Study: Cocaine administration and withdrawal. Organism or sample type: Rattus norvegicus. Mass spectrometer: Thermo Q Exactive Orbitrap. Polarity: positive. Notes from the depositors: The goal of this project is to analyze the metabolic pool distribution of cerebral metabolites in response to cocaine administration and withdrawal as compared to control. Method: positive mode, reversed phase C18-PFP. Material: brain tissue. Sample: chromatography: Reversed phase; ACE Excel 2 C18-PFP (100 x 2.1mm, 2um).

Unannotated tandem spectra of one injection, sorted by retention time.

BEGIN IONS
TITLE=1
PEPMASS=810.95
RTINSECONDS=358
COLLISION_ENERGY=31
417.35 100
416.50 9
END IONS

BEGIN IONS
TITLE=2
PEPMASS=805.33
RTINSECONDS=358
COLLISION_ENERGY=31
787.12 100
786.14 68
651.21 40
771.45 38
760.89 38
680.66 29
607.67 28
691.91 28
737.24 28
525.09 28
762.09 27
727.63 27
366.00 27
758.66 26
682.17 25
723.12 24
524.15 24
660.39 24
END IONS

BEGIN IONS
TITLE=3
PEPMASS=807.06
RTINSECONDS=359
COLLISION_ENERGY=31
608.87 100
661.04 49
745.22 37
789.29 34
796.80 34
692.89 34
762.03 31
617.44 30
733.48 30
716.36 28
721.18 28
396.20 28
763.49 26
418.35 26
729.48 25
609.60 24
610.71 24
634.75 23
END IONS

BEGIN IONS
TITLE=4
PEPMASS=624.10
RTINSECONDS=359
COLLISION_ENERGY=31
426.14 100
426.95 81
370.29 26
371.19 8
314.05 6
427.85 5
587.09 5
514.86 4
475.19 4
314.91 3
588.21 2
476.14 2
453.29 2
589.07 2
END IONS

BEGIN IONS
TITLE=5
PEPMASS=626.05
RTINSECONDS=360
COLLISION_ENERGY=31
427.11 100
427.99 94
428.85 23
372.10 17
371.03 15
315.25 5
316.05 4
589.20 3
591.28 3
477.16 2
590.26 2
END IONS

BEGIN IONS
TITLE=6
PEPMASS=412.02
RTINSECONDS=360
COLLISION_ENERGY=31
350.70 100
366.75 47
368.90 46
385.04 40
351.95 19
355.40 18
352.87 16
368.05 16
386.79 15
393.16 15
341.55 14
383.07 14
320.90 11
365.10 11
389.79 11
311.31 10
308.55 10
379.22 10
END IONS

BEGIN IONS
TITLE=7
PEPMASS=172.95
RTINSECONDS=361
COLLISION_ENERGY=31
141.05 100
END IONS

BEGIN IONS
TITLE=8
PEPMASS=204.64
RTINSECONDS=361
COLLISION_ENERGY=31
160.98 100
187.12 20
179.05 19
186.02 12
159.95 10
84.12 6
173.02 5
172.15 4
170.17 4
177.00 4
122.18 4
158.00 3
162.09 3
169.34 3
145.09 3
176.11 2
163.07 2
154.19 2
END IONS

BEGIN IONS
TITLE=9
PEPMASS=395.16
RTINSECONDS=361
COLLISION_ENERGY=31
153.06 100
264.84 20
264.15 5
END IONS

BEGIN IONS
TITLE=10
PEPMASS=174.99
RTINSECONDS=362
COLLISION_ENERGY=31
142.94 100
END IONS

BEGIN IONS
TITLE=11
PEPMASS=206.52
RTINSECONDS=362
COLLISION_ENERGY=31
173.94 100
191.18 29
189.09 24
188.05 20
179.10 15
163.00 12
175.02 11
176.93 9
191.95 9
161.95 7
178.16 6
151.11 5
161.06 5
171.17 4
145.23 4
150.14 3
160.00 3
165.07 3
END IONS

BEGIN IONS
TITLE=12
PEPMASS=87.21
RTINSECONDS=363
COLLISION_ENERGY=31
55.09 100
69.08 62
57.20 7
56.56 3
END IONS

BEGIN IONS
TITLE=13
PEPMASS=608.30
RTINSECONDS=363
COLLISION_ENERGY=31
591.26 100
590.49 60
589.50 19
559.38 15
573.51 12
575.41 5
574.73 4
576.57 3
557.72 3
592.27 3
588.56 2
561.13 2
548.62 2
END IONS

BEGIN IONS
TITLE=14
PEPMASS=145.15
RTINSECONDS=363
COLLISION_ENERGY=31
85.09 100
127.08 45
100.97 11
86.10 6
103.16 5
END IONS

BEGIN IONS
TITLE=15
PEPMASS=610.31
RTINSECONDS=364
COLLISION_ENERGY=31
592.21 100
591.23 34
574.45 13
593.22 10
560.52 4
355.08 4
577.34 2
559.58 2
311.38 2
END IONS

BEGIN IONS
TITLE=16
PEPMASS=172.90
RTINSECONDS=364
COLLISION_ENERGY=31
141.07 100
END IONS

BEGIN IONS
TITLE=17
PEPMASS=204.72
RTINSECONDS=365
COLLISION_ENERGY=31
187.10 100
160.97 70
186.13 64
170.05 18
178.95 16
169.23 15
172.03 13
173.01 9
160.08 8
159.12 5
177.12 5
188.06 4
84.00 4
185.52 4
168.31 4
154.17 3
60.09 3
145.08 3
END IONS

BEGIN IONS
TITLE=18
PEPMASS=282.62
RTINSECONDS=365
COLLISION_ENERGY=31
153.12 100
265.07 83
251.05 48
264.20 35
249.98 32
247.07 20
237.07 17
239.05 12
236.06 10
223.09 9
266.93 9
266.10 9
268.91 8
253.02 7
222.16 6
267.75 6
233.28 6
207.05 6
END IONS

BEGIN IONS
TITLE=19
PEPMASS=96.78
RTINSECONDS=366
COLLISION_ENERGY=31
55.28 100
69.11 96
56.17 55
79.13 28
END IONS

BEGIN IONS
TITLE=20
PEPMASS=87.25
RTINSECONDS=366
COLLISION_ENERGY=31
55.10 100
69.11 44
57.07 9
END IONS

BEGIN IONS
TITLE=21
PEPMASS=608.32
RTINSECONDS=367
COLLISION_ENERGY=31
591.23 100
590.55 27
559.56 11
573.43 8
589.24 5
558.90 3
END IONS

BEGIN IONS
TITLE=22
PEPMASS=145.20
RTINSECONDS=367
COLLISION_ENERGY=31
85.13 100
127.06 46
86.10 6
101.04 6
103.14 5
END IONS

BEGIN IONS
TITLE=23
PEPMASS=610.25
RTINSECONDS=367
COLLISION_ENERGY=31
592.23 100
591.32 71
574.43 11
593.34 10
560.36 5
577.30 5
355.02 4
324.29 4
323.24 3
559.43 2
573.46 2
END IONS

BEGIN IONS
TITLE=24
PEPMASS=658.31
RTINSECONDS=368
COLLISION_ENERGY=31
625.34 100
639.50 100
641.31 48
597.39 40
640.48 39
611.13 38
658.46 35
477.06 29
629.66 29
630.65 28
373.22 25
627.34 22
339.17 19
613.64 18
638.39 18
458.91 18
579.26 17
569.26 17
END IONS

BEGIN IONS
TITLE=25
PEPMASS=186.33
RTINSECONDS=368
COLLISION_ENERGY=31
110.10 100
169.12 82
129.06 57
168.19 55
167.11 54
155.07 35
154.14 33
140.17 23
142.99 21
111.07 18
123.26 16
158.04 16
126.13 16
153.26 16
151.08 13
127.16 13
158.97 13
109.24 11
END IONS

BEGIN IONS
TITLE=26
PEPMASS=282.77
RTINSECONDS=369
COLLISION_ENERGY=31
265.05 100
251.03 51
153.05 51
264.05 26
249.97 23
247.10 22
239.02 12
223.07 12
266.27 12
181.12 11
236.24 10
237.12 10
225.05 9
211.03 8
266.98 7
233.12 7
253.32 6
254.22 6
END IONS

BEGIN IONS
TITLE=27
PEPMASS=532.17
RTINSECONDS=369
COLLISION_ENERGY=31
515.05 100
503.23 26
499.21 23
513.49 18
514.41 18
469.13 15
500.37 11
487.30 11
471.16 11
504.18 9
501.34 6
484.88 6
517.22 6
488.75 6
470.19 5
483.23 5
522.83 5
505.41 4
END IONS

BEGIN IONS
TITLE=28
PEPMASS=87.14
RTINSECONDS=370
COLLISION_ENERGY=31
55.08 100
69.17 61
57.22 13
59.06 2
END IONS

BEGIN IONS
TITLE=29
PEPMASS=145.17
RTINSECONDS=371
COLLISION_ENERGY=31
85.10 100
127.04 48
86.09 6
103.08 5
100.99 4
END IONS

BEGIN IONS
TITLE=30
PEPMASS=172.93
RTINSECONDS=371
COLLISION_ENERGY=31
141.12 100
END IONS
